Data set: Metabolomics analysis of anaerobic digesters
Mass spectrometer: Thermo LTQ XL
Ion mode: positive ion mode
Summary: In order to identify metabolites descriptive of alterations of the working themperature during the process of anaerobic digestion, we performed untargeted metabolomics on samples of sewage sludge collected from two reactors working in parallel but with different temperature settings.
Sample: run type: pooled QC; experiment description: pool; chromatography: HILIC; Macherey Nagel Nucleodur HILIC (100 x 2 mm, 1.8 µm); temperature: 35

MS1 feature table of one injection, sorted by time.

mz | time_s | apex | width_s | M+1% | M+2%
585.362 | 548 | 1.2e4 | 12 | - | -
193.142 | 548 | 9.4e3 | 31 | - | -
164.106 | 549 | 6.4e4 | 6 | - | -
59.059 | 549 | 4.2e4 | 13 | - | -
288.117 | 549 | 2.9e4 | 16 | - | -
304.186 | 549 | 8.2e3 | 9 | - | -
195.918 | 550 | 1.3e4 | 17 | - | -
114.091 | 551 | 2.2e4 | 8 | - | -
289.113 | 551 | 1.5e4 | 29 | - | -
324.060 | 551 | 1.2e4 | 30 | - | -
391.283 | 551 | 8.2e3 | 8 | - | -
182.081 | 552 | 5.9e4 | 13 | - | -
326.067 | 552 | 3.8e4 | 24 | - | -
64.015 | 552 | 7.5e4 | 10 | - | -
196.918 | 552 | 6.6e4 | 62 | - | -
255.939 | 552 | 3.9e4 | 49 | - | -
288.117 | 552 | 3.3e4 | 12 | - | -
631.857 | 552 | 1.5e4 | 22 | 58 | -
194.917 | 552 | 1.4e4 | 12 | - | -
310.091 | 552 | 9.3e3 | 20 | - | -
255.600 | 552 | 9.0e3 | 10 | - | -
318.202 | 552 | 8.7e3 | 5 | - | -
158.996 | 553 | 7.7e4 | 55 | - | -
86.096 | 553 | 3.8e4 | 4 | - | -
199.001 | 553 | 2.6e4 | 38 | - | -
117.113 | 553 | 1.5e4 | 6 | - | -
324.075 | 553 | 1.1e4 | 6 | - | -
268.103 | 554 | 6.5e4 | 58 | - | -
150.058 | 554 | 6.0e4 | 13 | - | -
286.098 | 554 | 2.4e4 | 14 | - | -
286.128 | 554 | 2.1e4 | 26 | - | -
162.148 | 554 | 1.8e4 | 12 | - | -
269.098 | 554 | 1.3e4 | 19 | - | -
621.894 | 554 | 1.2e4 | 4 | - | -
593.202 | 554 | 1.1e4 | 18 | - | -
398.002 | 554 | 9.2e3 | 11 | - | -
297.991 | 555 | 1.4e4 | 30 | - | -
675.883 | 555 | 1.2e4 | 10 | - | -
629.392 | 555 | 1.1e4 | 4 | - | -
373.244 | 555 | 1.0e4 | 6 | - | -
665.920 | 555 | 1.0e4 | 7 | - | -
182.031 | 555 | 8.8e3 | 20 | - | -
654.373 | 555 | 8.4e3 | 10 | - | -
325.073 | 556 | 5.8e4 | 12 | - | -
286.108 | 556 | 5.3e4 | 18 | - | -
60.063 | 556 | 3.3e4 | 21 | - | -
643.406 | 556 | 2.5e4 | 5 | - | -
653.870 | 556 | 2.2e4 | 12 | - | -
346.163 | 556 | 1.8e4 | 7 | - | -
120.966 | 556 | 1.5e4 | 28 | - | -
236.945 | 556 | 1.5e4 | 52 | - | -
607.878 | 556 | 1.4e4 | 4 | - | -
286.090 | 556 | 1.1e4 | 16 | - | -
200.996 | 556 | 1.0e4 | 33 | - | -
139.050 | 556 | 1.0e4 | 9 | - | -
194.743 | 556 | 9.6e3 | 42 | - | -
114.091 | 557 | 1.3e4 | 12 | - | -
309.097 | 557 | 1.0e4 | 14 | - | -
316.960 | 558 | 2.3e4 | 29 | - | -
324.061 | 558 | 1.3e4 | 7 | - | -
112.895 | 558 | 9.3e3 | 19 | - | -
203.139 | 559 | 1.2e5 | 11 | - | -
359.229 | 559 | 1.9e4 | 12 | - | -
153.090 | 559 | 1.7e4 | 20 | - | -
60.057 | 559 | 1.2e4 | 19 | - | -
252.938 | 559 | 9.7e3 | 22 | - | -
158.984 | 559 | 9.0e3 | 27 | - | -
348.052 | 559 | 8.2e3 | 11 | - | -
117.113 | 560 | 2.3e4 | 17 | - | -
234.945 | 560 | 1.4e4 | 33 | - | -
319.136 | 560 | 1.0e4 | 8 | - | -
278.921 | 560 | 8.4e3 | 9 | - | -
181.028 | 560 | 1.3e5 | 89 | - | -
211.505 | 560 | 3.2e4 | 21 | - | -
335.110 | 560 | 1.5e4 | 12 | - | -
643.908 | 560 | 1.4e4 | 17 | - | -
193.143 | 560 | 1.2e4 | 37 | - | -
268.092 | 560 | 1.2e4 | 7 | - | -
98.975 | 560 | 1.1e4 | 35 | - | -
223.108 | 560 | 1.1e4 | 12 | - | -
664.336 | 560 | 1.1e4 | 12 | - | -
59.062 | 560 | 9.4e3 | 12 | - | -
164.116 | 561 | 2.0e4 | 10 | - | -
196.905 | 561 | 9.3e3 | 12 | - | -
325.072 | 562 | 5.9e4 | 4 | - | -
257.942 | 562 | 1.2e4 | 41 | - | -
336.253 | 562 | 1.2e4 | 15 | - | -
204.016 | 562 | 1.0e4 | 12 | - | -
345.213 | 562 | 8.8e3 | 7 | - | -
165.050 | 563 | 1.2e4 | 13 | - | -
268.082 | 563 | 8.6e3 | 16 | - | -
247.166 | 564 | 1.6e4 | 16 | - | -
316.985 | 564 | 1.5e4 | 45 | - | -
256.964 | 564 | 1.4e4 | 63 | - | -
330.042 | 564 | 1.2e4 | 22 | - | -
179.048 | 565 | 6.1e4 | 12 | - | -
81.988 | 565 | 2.5e4 | 34 | - | -
304.063 | 565 | 1.5e4 | 14 | - | -
267.172 | 565 | 9.4e3 | 14 | - | -
243.287 | 565 | 8.5e3 | 13 | - | -
237.944 | 566 | 1.0e5 | 67 | - | -
287.036 | 566 | 9.4e4 | 12 | - | -
196.952 | 566 | 6.3e4 | 39 | - | -
256.939 | 567 | 3.1e5 | 50 | - | -
165.109 | 567 | 1.7e5 | 7 | - | -
170.128 | 567 | 6.9e4 | 21 | - | -
665.419 | 567 | 2.2e4 | 23 | - | -
379.136 | 567 | 1.9e4 | 14 | - | -
687.435 | 567 | 1.4e4 | 8 | - | -
246.144 | 567 | 1.2e4 | 15 | - | -
315.031 | 567 | 9.3e3 | 9 | - | -
384.082 | 568 | 3.9e4 | 45 | - | -
184.045 | 568 | 1.7e4 | 45 | - | -
235.943 | 568 | 1.2e4 | 63 | - | -
86.096 | 568 | 9.6e3 | 27 | - | -
131.162 | 568 | 3.1e4 | 40 | - | -
354.907 | 568 | 3.0e4 | 41 | - | -
324.992 | 568 | 1.5e4 | 9 | - | -
651.403 | 568 | 9.4e3 | 13 | - | -
295.965 | 568 | 9.1e3 | 6 | - | -
286.120 | 569 | 6.2e4 | 13 | - | -
294.894 | 569 | 2.6e4 | 34 | - | -
253.939 | 569 | 2.1e4 | 50 | - | -
391.284 | 569 | 1.3e4 | 6 | - | -
222.152 | 569 | 1.3e4 | 37 | - | -
178.125 | 570 | 4.9e4 | 49 | - | -
164.119 | 570 | 1.3e4 | 11 | - | -
224.070 | 570 | 1.3e4 | 15 | - | -
138.938 | 570 | 1.0e4 | 27 | - | -
164.103 | 571 | 2.7e4 | 12 | - | -
164.079 | 571 | 1.3e4 | 15 | - | -
60.044 | 572 | 2.7e5 | 6 | - | -
260.044 | 572 | 1.5e4 | 26 | - | -
196.902 | 572 | 1.2e4 | 8 | - | -
140.001 | 573 | 1.5e5 | 22 | - | -
223.074 | 573 | 1.8e4 | 13 | - | -
309.098 | 573 | 1.6e4 | 12 | - | -
200.996 | 573 | 1.1e4 | 19 | - | -
77.004 | 573 | 1.1e4 | 12 | - | -
171.131 | 573 | 8.7e3 | 6 | - | -
268.085 | 573 | 8.4e3 | 5 | - | -
165.109 | 574 | 2.0e5 | 6 | - | -
286.107 | 574 | 8.3e4 | 18 | - | -
136.940 | 574 | 5.8e4 | 43 | - | -
158.012 | 574 | 3.2e4 | 35 | - | -
189.123 | 574 | 2.3e4 | 12 | - | -
324.062 | 574 | 1.8e4 | 32 | - | -
219.017 | 575 | 8.7e4 | 43 | - | -
164.106 | 575 | 7.0e4 | 7 | - | -
286.105 | 575 | 6.1e4 | 7 | - | -
255.955 | 575 | 1.6e4 | 23 | - | -
423.162 | 575 | 1.3e4 | 21 | - | -
290.106 | 575 | 1.2e4 | 19 | - | -
278.921 | 575 | 9.2e3 | 10 | - | -
219.134 | 576 | 5.6e4 | 17 | - | -
364.284 | 576 | 2.8e4 | 12 | - | -
254.938 | 576 | 2.5e4 | 47 | - | -
553.207 | 576 | 2.3e4 | 15 | - | -
466.623 | 576 | 1.3e4 | 7 | - | -
709.447 | 576 | 1.1e4 | 18 | - | -
165.050 | 576 | 1.1e4 | 12 | - | -
101.070 | 576 | 1.7e4 | 40 | - | -
286.044 | 576 | 1.6e4 | 26 | - | -
284.085 | 576 | 8.3e3 | 16 | - | -
60.044 | 577 | 2.8e5 | 8 | - | -
192.141 | 577 | 1.2e5 | 61 | - | -
268.097 | 577 | 4.8e4 | 11 | - | -
218.033 | 577 | 3.6e4 | 37 | - | -
204.141 | 577 | 3.2e4 | 48 | - | -
354.058 | 577 | 1.9e4 | 35 | - | -
253.940 | 577 | 1.7e4 | 8 | - | -
164.140 | 577 | 1.7e4 | 12 | - | -
256.973 | 577 | 1.3e4 | 20 | - | -
310.091 | 577 | 1.2e4 | 19 | - | -
290.171 | 577 | 1.2e4 | 20 | - | -
296.966 | 577 | 1.0e4 | 8 | - | -
195.918 | 577 | 1.0e4 | 24 | - | -
200.027 | 577 | 8.4e3 | 7 | - | -
118.086 | 578 | 2.9e5 | 6 | 3 | -
297.965 | 578 | 5.0e4 | 46 | - | -
286.098 | 578 | 3.1e4 | 18 | - | -
274.176 | 578 | 1.8e4 | 14 | - | -
286.183 | 578 | 1.6e4 | 30 | - | -
120.966 | 578 | 1.3e4 | 20 | - | -
308.095 | 579 | 1.4e5 | 44 | - | -
324.077 | 579 | 2.7e4 | 18 | - | -
305.087 | 579 | 2.7e4 | 24 | - | -
430.301 | 579 | 2.4e4 | 10 | - | -
183.047 | 579 | 2.4e4 | 17 | - | -
72.080 | 579 | 1.9e4 | 17 | - | -
288.121 | 579 | 1.6e4 | 21 | - | -
447.641 | 579 | 1.4e4 | 14 | - | -
196.900 | 579 | 1.3e4 | 12 | - | -
467.189 | 579 | 1.1e4 | 10 | - | -
203.139 | 580 | 1.1e5 | 10 | - | -
212.086 | 580 | 3.5e4 | 33 | - | -
286.092 | 580 | 1.6e4 | 9 | - | -
180.978 | 580 | 1.1e4 | 16 | - | -
75.099 | 581 | 1.6e4 | 19 | - | -
193.144 | 581 | 1.3e4 | 20 | - | -
